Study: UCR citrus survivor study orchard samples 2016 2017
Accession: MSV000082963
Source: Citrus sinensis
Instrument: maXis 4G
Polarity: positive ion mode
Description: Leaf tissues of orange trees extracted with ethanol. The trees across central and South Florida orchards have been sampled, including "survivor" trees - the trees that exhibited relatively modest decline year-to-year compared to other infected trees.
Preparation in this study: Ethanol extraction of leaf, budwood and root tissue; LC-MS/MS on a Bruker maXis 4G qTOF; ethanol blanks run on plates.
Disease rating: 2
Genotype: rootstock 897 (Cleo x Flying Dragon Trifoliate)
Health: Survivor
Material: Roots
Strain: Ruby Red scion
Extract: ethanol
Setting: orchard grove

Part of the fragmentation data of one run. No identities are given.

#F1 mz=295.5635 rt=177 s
m/z 189.0559/100.0, 259.1001/42.6, 131.0467/38.0, 293.0649/35.0, 175.0406/22.1, 190.0589/21.1, 203.0710/21.1, 260.0950/18.2, 158.9998/17.2, 284.0543/15.8, 177.0081/13.2, 199.0403/12.5, 245.0840/12.5, 147.0429/11.9, 167.0316/11.9, 278.0645/11.9, 188.9964/10.6, 130.0772/10.2, 217.0767/9.6, 218.0468/9.6, 229.0878/9.6, 241.0500/9.6, 193.0278/9.2, 260.8973/9.2, 291.0500/9.2, 150.0632/8.9, 115.0364/8.6, 163.1113/8.6.

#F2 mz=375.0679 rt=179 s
m/z 375.0714/100.0, 229.0323/44.3, 147.0463/18.7, 169.0263/13.7, 120.0541/8.5, 373.1401/8.0, 233.1208/7.8, 290.0981/7.4, 311.0634/7.4, 193.0631/7.2, 349.0494/7.2, 121.0617/6.7, 294.1148/6.7, 340.0516/6.5, 364.0497/6.5, 191.0210/6.3, 188.0891/6.1, 344.1502/6.1, 348.1138/6.1, 158.0262/5.9, 130.1658/5.7, 147.0698/5.7, 182.0592/5.7, 331.0481/5.7, 156.0958/5.4, 216.9730/5.4, 158.0648/5.2, 195.1359/5.2.

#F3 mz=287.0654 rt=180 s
m/z 287.0656/100.0, 259.0701/93.8, 216.0531/7.2, 260.0747/4.5, 207.0099/4.4, 229.0829/4.1, 258.0529/3.9.

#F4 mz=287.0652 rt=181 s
m/z 287.0653/100.0, 259.0705/58.7, 216.0514/11.6, 105.0350/10.9, 260.0705/7.7, 177.0094/6.1, 244.0457/4.2, 224.1102/4.1, 285.0591/3.8, 219.0155/3.5, 198.0431/3.1, 217.0604/2.8, 220.9332/2.7, 263.9056/2.7, 215.0247/2.6, 222.0701/2.4, 257.0533/2.4, 158.9957/2.4, 266.0654/2.4.

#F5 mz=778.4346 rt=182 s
m/z 778.4333/100.0, 775.3041/7.1, 212.1395/6.4, 750.4526/4.8, 312.1633/4.3, 333.1932/4.3, 450.1732/4.3, 694.2294/4.2, 733.4069/4.2, 761.4083/4.1, 776.3557/4.0, 679.4052/3.8, 212.1119/3.5, 686.4888/3.5, 177.0584/3.3, 245.0678/3.1, 304.9735/3.1, 475.1658/3.1, 577.2804/3.1, 635.9666/3.1, 771.5311/3.1, 143.1154/3.0, 278.0820/3.0, 369.1075/3.0, 599.1699/3.0, 263.0399/2.9, 242.1101/2.9, 377.2313/2.9.

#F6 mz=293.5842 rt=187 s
m/z 105.0312/100.0, 224.1060/75.3, 251.0717/60.8, 219.0184/23.0, 252.0719/22.6, 269.0868/18.3, 237.0290/17.4, 269.0359/16.6, 279.0435/16.6, 157.0220/15.7, 175.0520/15.7, 170.0319/15.3, 244.1756/15.3, 158.9947/14.5, 270.0877/14.5, 261.0249/14.0, 261.1146/13.6, 116.9841/13.2, 201.0061/13.2, 197.0953/12.8, 235.9895/12.8, 243.0145/12.8, 288.0917/12.8, 161.1324/12.3, 292.0513/12.3, 175.0256/11.9, 191.0226/11.9, 195.0152/11.9.

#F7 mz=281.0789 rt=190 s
m/z 281.0821/100.0, 176.9940/18.0, 172.9766/16.5, 244.9308/15.5, 203.1030/15.1, 90.9748/12.6, 268.0882/12.6, 161.1312/12.1, 266.0625/11.2, 184.0528/10.7, 219.0204/10.7, 223.1203/10.7, 193.0837/10.2, 247.2393/10.2, 171.9387/9.7, 175.1501/9.7, 234.9589/9.7, 246.0859/9.2, 244.0747/8.7, 80.9471/8.3, 143.0688/7.8, 261.1102/6.8, 121.0985/5.3.

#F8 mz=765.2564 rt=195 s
m/z 701.2137/100.0, 702.2256/34.3, 439.2149/16.6, 581.1740/16.0, 207.0641/13.0, 440.2193/12.6, 501.2076/11.4, 483.2083/11.3, 465.1961/10.4, 763.2031/10.0, 431.1850/8.6, 742.2248/8.2, 369.0966/8.1, 719.2385/7.9, 703.2091/7.6, 563.1678/7.5, 167.0678/7.2, 437.1927/7.2, 537.1868/6.7, 182.1310/6.6, 457.2325/6.6, 389.0849/6.5, 493.1558/6.3, 121.1385/6.2, 494.1606/6.2, 589.2081/6.2, 468.6829/5.9, 365.1753/5.4.

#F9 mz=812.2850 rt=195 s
m/z 789.2698/100.0, 807.2834/90.6, 207.0639/50.0, 790.2657/47.8, 808.2875/39.1, 809.2966/24.8, 224.1068/23.3, 369.1174/19.2, 509.2644/18.8, 582.2104/18.0, 451.2223/17.7, 409.2046/17.3, 497.0652/17.3, 747.2462/16.9, 801.7243/16.5, 427.2118/15.4, 161.1286/15.0, 220.0764/15.0, 465.2042/15.0, 796.2996/15.0, 651.2184/14.7, 353.1833/14.3, 791.2678/14.3, 213.0780/13.9, 454.3799/13.5, 729.2573/13.5, 535.2460/13.2, 571.2537/13.2.

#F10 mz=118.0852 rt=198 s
m/z 118.0851/100.0, 115.5050/22.7.

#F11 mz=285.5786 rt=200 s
m/z 259.0737/100.0, 215.0434/76.0, 243.1086/66.7, 245.1056/66.7, 181.0895/63.0, 194.0537/61.1, 248.0925/61.1, 278.1367/61.1, 112.0092/55.6, 231.1134/55.6, 188.0651/51.9, 262.0578/51.9, 127.0821/50.0, 177.0131/50.0, 244.9383/50.0, 278.9409/50.0, 206.1093/48.2, 233.0405/46.3, 199.1004/44.5, 235.9548/44.5, 245.9506/44.5, 171.0788/42.6, 226.9315/42.6, 264.9284/42.6, 252.1035/37.1, 253.1077/33.3, 105.0704/31.5, 219.0176/29.6.

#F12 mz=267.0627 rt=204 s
m/z 267.0626/100.0, 175.0399/9.3, 220.0360/7.9, 226.9869/7.6, 245.0605/7.6, 203.9171/7.1, 261.0600/6.8, 217.0021/6.6, 249.1313/6.3, 251.0912/6.3, 216.9711/6.0, 99.0426/5.5, 215.0225/5.2, 255.0722/5.2, 198.9541/4.9, 243.0884/4.6.

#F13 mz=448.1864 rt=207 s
m/z 448.1888/100.0, 85.0276/18.6, 367.1586/10.7, 264.1409/10.5, 127.0405/8.8, 270.9700/8.8, 327.1472/8.3, 266.1204/7.9, 236.1108/7.2, 288.0868/7.1, 314.1263/6.9, 374.1483/6.7, 146.0578/6.5, 120.0440/6.4, 200.0922/5.7, 259.1099/5.7, 292.9912/5.7, 265.1130/5.5, 268.1408/5.5, 360.9444/5.5, 217.0298/5.3, 446.1694/5.3, 238.0351/5.2, 259.0349/5.2, 397.8977/5.2, 445.1657/5.2, 194.0632/5.0, 91.0411/4.8.

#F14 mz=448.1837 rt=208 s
m/z 448.1891/100.0, 85.0281/35.4, 199.1180/33.2, 145.0514/27.3, 229.0840/25.5, 405.1583/21.8, 248.1389/19.1, 242.1219/18.6, 370.0549/18.2, 142.0734/15.9, 202.9977/15.9, 406.1425/15.5, 203.0818/15.0, 288.0903/15.0, 358.1485/15.0, 428.1188/14.6, 301.0378/14.1, 185.0932/13.6, 237.1220/13.6, 334.1107/13.6, 351.1411/13.6, 446.1179/13.2, 97.0294/12.7, 109.0269/11.8, 147.0347/11.8, 198.0497/11.8, 221.1277/11.8, 353.0968/11.8.

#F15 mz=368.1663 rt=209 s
m/z 368.1683/100.0, 359.1660/22.5, 350.6562/9.0, 145.0460/8.8, 359.6566/6.7, 331.3672/5.5, 350.1641/4.7, 261.1143/4.4, 85.0275/4.3, 95.0932/4.0, 214.9540/4.0, 351.1125/3.8, 329.1372/3.6, 336.1518/3.6, 319.1533/3.5, 158.9920/3.4, 305.9363/3.4, 229.0937/3.3, 194.0237/3.2, 345.1627/3.1, 351.1685/3.1, 241.0343/3.0, 271.1018/3.0, 338.0982/3.0, 107.0489/2.9, 107.0819/2.9, 109.0974/2.9, 119.0836/2.9.

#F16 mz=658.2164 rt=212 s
m/z 635.2048/100.0, 589.1980/40.3, 485.1808/39.0, 467.1720/35.8, 449.1635/21.4, 486.1784/17.8, 636.2090/15.8, 608.2053/14.3, 503.1871/13.6, 389.1596/13.4, 590.1936/12.4, 545.2068/11.4, 431.1650/11.1, 529.1703/11.1, 591.2025/10.4, 493.1673/10.1, 499.2051/10.1, 468.1842/9.7, 371.1516/9.6, 656.2730/9.4, 423.1824/8.9, 317.1082/8.7, 363.1251/8.4, 450.1664/8.4, 337.1013/8.2, 397.1667/8.1, 291.1078/7.9, 327.1679/7.9.

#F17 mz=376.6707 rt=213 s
m/z 376.6710/100.0, 354.6551/34.3, 355.1584/18.2, 190.0865/14.9, 340.6602/10.5, 272.1261/9.5, 374.1882/7.3, 259.1178/4.9, 215.1079/4.8, 230.1169/4.6, 363.1704/4.5, 357.1081/4.2, 356.1601/3.9, 332.1390/3.5, 356.6711/3.5, 357.1432/3.3, 270.0988/3.2, 284.2929/3.2, 242.0967/3.0, 331.6579/3.0, 216.0941/2.9, 333.1027/2.9, 245.1404/2.8, 337.6552/2.8, 300.9115/2.8, 355.6520/2.8, 127.0753/2.7, 277.1266/2.7.

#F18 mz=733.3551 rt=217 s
m/z 733.3585/100.0, 376.6691/91.4, 692.3379/88.5, 714.3862/47.4, 354.6566/44.5, 377.1700/32.3, 664.3411/31.8, 693.3428/29.4, 715.3889/20.2, 355.1581/18.7, 708.3726/18.2, 169.1327/15.2, 197.1282/13.2, 518.2580/11.6, 377.6693/9.0, 665.3444/8.7, 340.6560/6.8, 718.3553/5.8, 355.6571/5.7, 708.3037/5.5, 711.3418/5.1, 294.1798/4.7, 696.3757/4.7, 597.3101/4.4, 709.3845/4.4, 716.3806/4.4, 500.2523/4.4, 207.0671/4.2.

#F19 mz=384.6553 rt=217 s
m/z 384.6563/100.0, 363.1414/25.0, 376.1599/14.6, 375.6501/13.2, 246.0764/9.6, 374.1641/9.6, 233.1735/9.2, 326.1316/8.6, 363.6557/7.8, 271.2311/7.4, 242.0739/7.2, 345.2448/7.2, 282.9053/7.0, 330.8989/7.0, 357.1511/6.4, 377.4430/6.2, 281.0919/6.0, 295.0905/6.0, 81.0347/5.8, 267.1111/5.8, 383.1009/5.8, 223.0473/5.6, 358.0493/5.6, 367.2209/5.6, 224.0577/5.4, 268.1116/5.4, 314.8763/5.4, 339.0090/5.4.

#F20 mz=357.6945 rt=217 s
m/z 136.0763/100.0, 169.1332/88.2, 299.1544/32.1, 308.1529/24.9, 341.1067/19.0, 213.1239/17.2, 300.0806/17.2, 285.1553/16.3, 155.0759/13.6, 251.9120/13.6, 197.1233/13.1, 169.0897/12.7, 257.0548/12.7, 299.0784/12.2, 308.6670/11.8, 228.0678/11.3, 318.9763/11.3, 349.2229/11.3, 350.0904/11.3, 163.0708/10.9, 269.0965/10.9, 355.2029/10.9, 282.1523/10.4, 281.8969/10.0, 344.1983/10.0, 136.9203/9.5, 325.0844/9.5, 153.1026/9.1.

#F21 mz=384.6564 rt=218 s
m/z 105.0336/100.0, 384.6557/75.9, 269.0697/12.9, 361.0560/12.4, 363.4318/12.1, 331.1227/11.2, 281.0262/10.9, 367.8926/10.9, 331.0693/9.8, 106.0333/9.5, 166.0530/9.5, 375.6504/9.5, 118.9921/9.2, 119.0828/9.2, 323.0103/9.2, 263.0172/8.6, 348.0771/8.6, 375.2550/8.3, 379.0750/8.0, 352.1422/7.5, 357.1249/7.5, 195.1190/7.2, 289.0567/7.2, 122.0225/6.9, 142.0043/6.9, 208.0105/6.9, 295.1616/6.9, 314.0615/6.9.

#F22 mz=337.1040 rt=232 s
m/z 337.1060/100.0, 315.1168/10.5, 245.7745/10.3, 325.0632/10.1, 312.9280/7.6, 212.0193/7.3, 325.0970/6.9, 299.9059/6.7, 169.1021/6.3, 212.0438/6.1, 279.0397/5.9, 318.2040/5.9, 251.7331/5.2, 293.1258/5.2, 235.0112/5.0, 294.9243/5.0, 295.2014/4.8, 311.1039/4.8, 313.9233/4.8, 267.0522/4.6, 284.1005/4.6, 314.1151/4.6, 332.1706/4.6, 250.9747/4.4, 267.0069/4.4, 282.0903/4.4, 158.0365/4.2, 329.1039/4.0.

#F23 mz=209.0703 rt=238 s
m/z 209.0731/100.0, 189.0532/76.5, 184.9679/71.8, 162.0094/69.4, 143.9929/68.2, 97.9912/48.2, 97.0666/45.9, 173.0594/42.4, 201.0592/41.2, 186.0563/38.8, 185.0486/37.6, 131.9733/36.5, 167.0355/36.5, 200.0418/34.1, 131.0495/30.6, 149.0679/30.6, 125.9873/29.4, 128.0673/29.4, 160.9963/28.2, 142.0742/25.9, 178.9791/25.9, 183.0803/25.9, 149.0112/24.7, 159.0827/23.5, 198.9686/22.4, 204.0102/20.0, 159.0396/18.8, 176.9745/18.8.

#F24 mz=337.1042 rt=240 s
m/z 337.1072/100.0, 330.9338/5.6, 266.0694/3.4, 273.0731/3.4, 311.1050/3.2, 279.9000/3.1, 249.9838/3.0, 295.9935/2.8, 272.0172/2.7, 319.1479/2.7, 308.9155/2.6, 105.0733/2.5, 294.8279/2.4, 121.1026/2.3, 195.0513/2.3, 277.1184/2.3, 294.9197/2.2, 319.8841/2.2, 328.1093/2.2, 281.7406/2.1, 293.8957/2.1, 294.1083/2.1, 299.9100/2.0, 272.9441/1.7, 282.8919/1.6, 289.1508/1.6, 245.0740/1.5, 297.0643/1.5.

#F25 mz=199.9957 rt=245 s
m/z 199.9992/100.0, 176.9806/36.5, 175.9670/28.0, 125.0026/25.8, 176.0065/20.4, 158.9686/16.9, 140.9553/13.3, 153.9232/12.4, 135.9352/12.0, 192.9880/12.0, 156.9625/10.7, 159.9732/10.7, 194.9716/10.7, 127.1574/9.8, 174.9780/8.0, 157.9930/7.6, 195.9909/7.1, 126.9215/4.9, 161.1024/4.9, 189.0463/4.9.

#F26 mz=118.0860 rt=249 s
m/z 118.0838/100.0, 99.9493/8.5, 103.9954/7.7.

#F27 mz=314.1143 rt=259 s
m/z 149.0586/100.0, 173.1406/15.7, 250.0818/15.3, 290.0115/15.3, 244.0517/14.8, 268.1855/14.4, 291.1023/14.4, 205.0775/13.5, 298.0990/13.1, 223.0305/12.7, 81.0335/12.2, 176.0417/12.2, 183.0748/12.2, 231.0705/12.2, 312.1099/12.2, 202.1275/11.8, 282.0998/11.8, 186.8586/11.4, 246.0781/11.4, 267.0669/11.4, 303.0994/11.4, 159.0826/10.9, 171.0857/10.9, 215.0451/10.9, 215.0592/10.9, 229.0860/10.9, 258.1149/10.9, 272.9598/10.9.

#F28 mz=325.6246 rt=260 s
m/z 291.0974/100.0, 271.0995/68.5, 303.1091/55.0, 285.1165/49.0, 209.0816/46.3, 239.0712/45.0, 242.0884/43.6, 305.1095/39.6, 215.0901/38.9, 224.0876/36.2, 273.0937/35.6, 229.0810/34.9, 238.0867/32.2, 257.0841/31.5, 129.0670/30.9, 314.1103/29.5, 268.0618/28.2, 294.0965/28.2, 259.0943/26.9, 269.1073/26.9, 105.0732/26.2, 256.0640/25.5, 183.0806/24.2, 315.1310/24.2, 203.0665/23.5, 81.0301/22.8, 283.1703/22.8, 151.0355/22.1.

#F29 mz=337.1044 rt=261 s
m/z 337.1057/100.0, 312.9258/10.3, 282.0945/7.4, 312.0607/6.8, 313.9333/6.1, 314.1290/5.9, 247.0623/5.6, 292.1169/5.6, 310.8282/5.6, 283.0905/5.2, 269.0946/4.9, 282.0593/4.9, 288.1903/4.9, 290.0296/4.9, 229.0852/4.8, 304.9610/4.8, 247.0082/4.6, 268.0946/4.6, 320.8695/4.6, 315.0675/4.5, 175.0358/4.3, 127.0403/4.2, 175.0554/4.2, 237.0485/4.2, 243.0996/4.2, 311.0985/4.2, 190.0867/3.9, 193.0483/3.8.

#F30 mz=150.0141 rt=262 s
m/z 150.0136/100.0, 132.0025/22.0, 94.8957/18.3, 122.0203/14.7, 127.0126/10.6, 105.0316/9.6, 132.1527/5.5.

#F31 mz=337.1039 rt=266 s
m/z 337.1082/100.0, 230.9573/11.6, 269.9176/11.6, 276.9102/10.0, 282.0994/9.2, 295.9123/8.9, 312.9207/8.6, 320.2826/8.6, 282.0662/8.1, 315.1039/8.1, 88.9829/7.3, 267.0454/7.3, 182.0954/7.0, 273.9949/7.0, 292.1009/7.0, 310.9952/7.0, 323.8851/6.7, 236.1712/6.5, 243.0519/6.5, 328.1256/6.5, 217.1246/6.2, 263.0526/6.2, 263.1064/6.2, 313.0711/6.2, 189.1283/5.9, 244.1007/5.9, 304.1309/5.9, 294.1414/5.7.

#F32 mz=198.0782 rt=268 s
m/z 174.9724/100.0, 198.0760/71.3, 189.0708/60.8, 192.1415/50.0, 160.1124/34.7, 192.9832/19.8, 182.0497/17.9, 176.9810/17.2, 145.9896/15.3, 159.0299/14.6, 189.7983/12.7, 144.0821/12.3, 152.0536/12.3, 181.0569/12.3, 194.0503/12.3, 120.9529/10.1, 106.1348/9.3, 141.0707/9.3, 155.9675/9.3, 172.0380/9.3, 176.0121/9.3, 196.0715/9.3, 193.9829/9.0, 106.9894/8.6, 104.9607/8.2.

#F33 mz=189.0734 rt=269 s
m/z 160.1114/100.0, 187.0748/94.0, 189.0740/46.7, 187.0540/24.0, 141.0667/23.4, 164.0515/21.0, 178.0646/20.4, 133.0953/19.2, 121.0165/17.4, 169.0630/17.4, 152.0540/16.2, 168.0274/13.8, 177.0464/13.8, 131.0007/13.2, 158.0951/13.2, 170.0275/12.0, 186.0243/11.4, 135.0600/10.8.

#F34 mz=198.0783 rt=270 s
m/z 174.9707/100.0, 198.0768/78.2, 192.9830/64.7, 189.0755/54.6, 185.0462/53.8, 192.1381/45.4, 187.0311/39.5, 170.0428/36.1, 176.0130/36.1, 173.0598/27.7, 176.9729/26.9, 158.0954/26.0, 171.0369/25.2, 138.9528/24.4, 193.9868/23.5, 158.0016/21.9, 186.0444/21.0, 189.8055/21.0, 143.0406/20.2, 194.9942/19.3, 156.9662/18.5, 170.0728/18.5, 143.0763/17.7, 179.0489/17.7, 88.9927/16.8, 160.1088/16.8.

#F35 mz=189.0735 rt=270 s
m/z 189.0726/100.0, 159.8486/44.3, 144.0452/42.0, 148.1206/42.0, 156.0873/39.8, 187.0512/34.1, 170.9621/28.4, 160.1089/25.0, 143.9680/23.9, 148.0887/23.9, 148.9544/18.2.

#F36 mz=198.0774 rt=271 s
m/z 174.9727/100.0, 176.0116/24.9, 158.0011/19.1, 192.9837/13.2, 156.9746/12.3, 194.0559/10.6, 156.0755/9.7, 182.0981/9.7, 115.0312/9.1, 158.9776/8.8, 158.0250/8.5, 97.0079/8.2, 106.9927/8.2, 160.1053/8.2, 189.0728/8.2, 176.9724/7.9, 198.0802/7.9, 149.0540/7.6, 196.0915/7.3, 194.9899/7.0, 156.0613/6.7, 186.0478/6.7, 138.9511/6.2, 161.0200/5.6, 125.0017/4.4, 154.9597/4.4.

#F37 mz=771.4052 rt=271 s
m/z 771.4055/100.0, 159.0905/28.4, 302.1389/24.1, 541.2427/20.1, 753.3998/20.1, 764.9023/19.5, 454.2373/17.8, 355.1626/17.2, 197.1640/12.6, 496.0962/12.4, 726.4326/12.1, 187.0828/11.5, 272.0530/11.5, 486.2567/11.5, 758.9211/11.5, 169.0675/11.2, 375.1441/10.6, 399.2543/10.3, 498.3073/10.1, 211.0898/9.5, 272.1744/9.5, 343.1442/9.5, 622.5408/9.5, 273.1185/9.2, 628.2421/9.2, 630.3566/9.2, 430.2056/8.9, 677.7192/8.9.

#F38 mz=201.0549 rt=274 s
m/z 169.0342/100.0, 178.0389/91.2, 201.0550/34.5, 176.9805/34.1, 187.0406/28.3, 158.9687/21.8, 190.0459/20.7, 159.0827/18.0, 157.0888/16.9, 199.0778/16.5, 196.0786/14.2, 147.0431/13.8, 160.0302/13.8, 137.0259/13.4, 90.0254/12.6, 109.0981/11.5, 116.0631/11.5, 170.8854/11.5, 178.1734/11.5, 132.0319/11.1, 171.0861/10.7, 180.1045/10.7, 133.0779/10.3, 159.0039/10.3, 155.0639/10.0, 178.0153/9.6, 183.0419/9.6, 140.9601/9.2.

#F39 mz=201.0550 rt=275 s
m/z 169.0334/100.0, 178.0378/36.5, 201.0562/19.6, 187.0452/15.2, 160.0258/14.5, 158.9639/11.7, 166.0736/10.6, 171.0743/9.9, 185.0928/9.8, 158.0670/9.5, 172.0889/9.5, 147.0245/8.6, 128.0616/8.5, 168.0081/7.7, 156.0892/7.5, 168.0632/7.3, 155.0586/7.2, 199.0742/6.7, 175.0285/6.4, 119.0866/6.0, 176.9782/6.0, 186.0924/6.0, 128.9444/5.9, 129.0665/5.9, 169.1582/5.7, 167.0279/5.5, 195.9873/5.5, 159.0708/5.4.

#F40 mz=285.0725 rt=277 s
m/z 273.0634/100.0, 265.0945/21.8, 245.0812/21.3, 184.0401/20.8, 243.0997/16.6, 113.0582/15.6, 186.0925/15.6, 148.0290/13.3, 175.0381/13.3, 259.9464/12.3, 267.0836/12.3, 238.0602/11.8, 246.9288/11.8, 269.9416/11.8, 240.1002/11.4, 222.1332/10.9, 128.0658/10.4, 200.0359/10.4, 153.0019/10.0, 243.9395/10.0, 264.0095/10.0, 226.9244/9.5, 260.0897/9.5, 145.0650/8.5, 155.0814/8.5, 230.0432/8.5, 283.1524/8.5, 172.0385/8.1.

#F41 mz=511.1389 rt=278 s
m/z 511.1338/100.0, 267.0647/16.1, 281.0665/13.3, 238.1280/10.3, 285.9766/9.6, 161.0550/7.9, 501.1986/7.9, 361.0106/7.5, 175.0448/7.2, 286.1225/7.2, 268.0978/7.0, 444.1652/6.9, 471.2023/6.9, 509.2175/6.7, 485.1917/6.4, 397.1678/6.0, 264.1448/5.8, 395.1534/5.8, 404.4281/5.8, 509.1181/5.8, 273.0703/5.7, 201.0792/5.5, 307.1263/5.4, 381.1773/5.4, 481.7232/5.4, 492.6900/5.4, 173.0225/5.2, 489.2048/5.2.

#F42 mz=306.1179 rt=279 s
m/z 283.1017/100.0, 267.0654/67.2, 252.1040/55.9, 245.0865/44.5, 291.0694/32.3, 274.0714/31.1, 243.0934/30.2, 222.0927/27.3, 229.0901/26.9, 238.1057/26.0, 295.1425/22.3, 97.0282/21.9, 217.1202/21.4, 259.0984/21.4, 285.0680/21.4, 173.0928/21.0, 295.1112/21.0, 234.0872/20.2, 199.0972/19.3, 265.0866/18.9, 298.1356/18.9, 253.0899/18.5, 274.1039/18.5, 135.0771/17.2, 303.0978/17.2, 215.0977/16.8, 216.0618/16.0, 181.0646/15.6.

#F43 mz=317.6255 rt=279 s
m/z 283.1012/100.0, 238.1034/39.8, 252.1026/37.9, 243.0945/34.0, 295.1116/24.2, 229.1011/23.5, 217.1011/17.5, 239.0983/14.6, 208.0907/13.6, 274.0953/13.5, 222.0905/11.7, 234.0913/11.5, 244.0889/10.3, 225.0840/10.1, 216.1133/9.8, 284.1187/9.8, 261.1021/9.7, 291.0875/9.5, 212.0951/9.0, 213.0844/9.0, 217.1228/8.9, 269.1034/8.5, 265.0922/8.1, 215.0978/7.5, 221.1019/7.5, 253.0990/6.5, 155.0560/6.4, 221.0847/6.3.

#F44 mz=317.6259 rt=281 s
m/z 283.1028/100.0, 282.0946/37.2, 252.1012/32.9, 295.1150/32.6, 238.1071/29.6, 243.1012/26.5, 229.1007/24.7, 265.0866/23.2, 251.0540/21.9, 177.0894/20.7, 221.0980/18.9, 234.0885/17.7, 246.0930/17.7, 81.0332/15.9, 207.1047/15.2, 286.0841/14.0, 131.0718/13.7, 111.0042/13.4, 116.0016/13.4, 155.0456/13.4, 160.0670/13.4, 189.1306/12.8, 212.0957/12.8, 217.0977/12.8, 291.0875/12.8, 160.0278/12.5, 225.0931/12.5, 234.2528/12.5.

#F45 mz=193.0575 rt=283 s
m/z 179.0466/100.0, 170.0419/55.4, 161.0339/30.9, 152.0320/21.3, 172.1698/8.8, 169.9618/8.3, 184.1046/8.3, 141.1378/7.8, 115.0301/7.6, 187.0153/7.4, 97.9285/7.1, 141.0141/6.6, 155.0601/6.6, 143.0165/6.4, 170.1323/6.4, 120.1493/6.1, 178.0044/6.1, 170.1525/5.9, 174.9724/5.6, 190.0577/5.6, 143.0757/5.4, 100.0221/5.1, 185.0610/5.1.

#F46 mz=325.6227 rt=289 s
m/z 271.0963/100.0, 282.0940/92.3, 302.0952/62.1, 105.0310/36.7, 273.0956/36.7, 239.0691/33.1, 111.9812/30.8, 313.1015/30.8, 255.0634/29.0, 95.0152/25.4, 240.0784/24.9, 287.0466/24.9, 297.1154/23.7, 308.1744/23.1, 253.0508/22.5, 150.0573/20.7, 215.0871/20.1, 183.0880/19.5, 207.0875/19.5, 214.0665/19.5, 194.0788/18.3, 313.0471/18.3, 187.9633/17.7, 206.0187/17.7, 265.0779/17.7, 241.0815/17.2, 286.0853/17.2, 237.0713/16.6.

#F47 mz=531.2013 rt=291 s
m/z 493.1830/100.0, 499.1808/71.3, 501.1758/56.0, 499.6816/50.8, 161.0609/48.3, 490.1744/36.3, 490.6764/33.2, 483.1700/32.7, 477.1836/32.0, 486.6891/25.9, 486.1956/21.6, 477.6849/17.7, 478.1908/16.4, 471.1972/16.1, 500.1827/15.7, 502.1804/14.7, 427.2102/14.1, 511.1953/14.0, 439.1741/13.5, 508.1881/12.8, 409.1986/12.2, 464.2003/10.7, 494.1790/10.7, 367.1839/9.9, 395.1158/9.6, 381.1347/9.0, 503.1568/8.9, 468.1884/8.7.

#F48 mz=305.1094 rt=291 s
m/z 282.0967/100.0, 251.1067/30.3, 294.1042/29.8, 207.0928/28.4, 266.1186/27.4, 259.0974/26.9, 292.1255/25.5, 284.7750/25.0, 302.0802/25.0, 95.0122/21.6, 205.0499/20.7, 215.0800/19.7, 145.0718/19.2, 273.0570/18.8, 274.0613/18.8, 202.0958/17.8, 273.9049/17.8, 284.1382/17.8, 283.1014/17.3, 251.1633/16.8, 215.1434/15.9, 113.0559/14.9, 223.0850/14.9, 253.0457/14.9, 290.0844/14.9, 155.0828/14.4, 167.0073/14.4, 181.1012/14.4.

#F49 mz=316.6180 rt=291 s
m/z 282.0936/100.0, 294.1050/32.0, 149.0603/18.8, 273.0862/15.0, 291.0997/11.9, 283.0994/8.7, 246.1019/7.5, 268.0955/7.5, 182.0627/6.3, 251.0911/6.1, 216.0779/6.0, 208.0744/5.6, 305.1118/5.1, 199.0664/4.8, 269.1040/4.7, 180.0963/4.5, 224.0852/4.4, 79.0531/4.1, 243.1011/4.1.

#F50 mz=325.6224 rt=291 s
m/z 239.0677/100.0, 282.0975/95.6, 285.1067/70.6, 302.0856/66.9, 131.9722/63.4, 271.0922/63.4, 293.0858/55.4, 185.0653/47.3, 312.0720/44.7, 227.0711/42.0, 251.1015/39.3, 280.1579/37.5, 283.1052/34.8, 297.1077/34.8, 253.0648/33.9, 253.1164/33.9, 266.1176/32.2, 168.0609/31.2, 217.0509/30.3, 256.0505/30.3, 284.0879/30.3, 223.0778/29.5, 202.0711/28.6, 305.0927/28.6, 162.0600/26.8, 175.1116/26.8, 227.0386/26.8, 292.7440/26.8.

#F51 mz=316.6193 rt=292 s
m/z 282.0942/100.0, 149.0586/30.4, 273.0907/18.4, 283.1004/15.0, 294.1046/13.8, 260.0978/10.3, 284.8069/9.3, 248.0777/9.1, 203.0535/8.7, 305.1145/8.3, 291.0905/8.0, 150.0641/7.7, 175.0365/6.8, 178.0634/6.4, 276.1015/6.2, 222.1370/5.8, 242.0688/5.5, 115.9998/5.4, 161.0643/5.4, 168.8803/5.1, 95.0504/4.9, 192.0656/4.9, 149.1087/4.7, 256.1499/4.7, 96.0515/4.6, 169.1021/4.6, 216.0917/4.6, 223.0656/4.6.
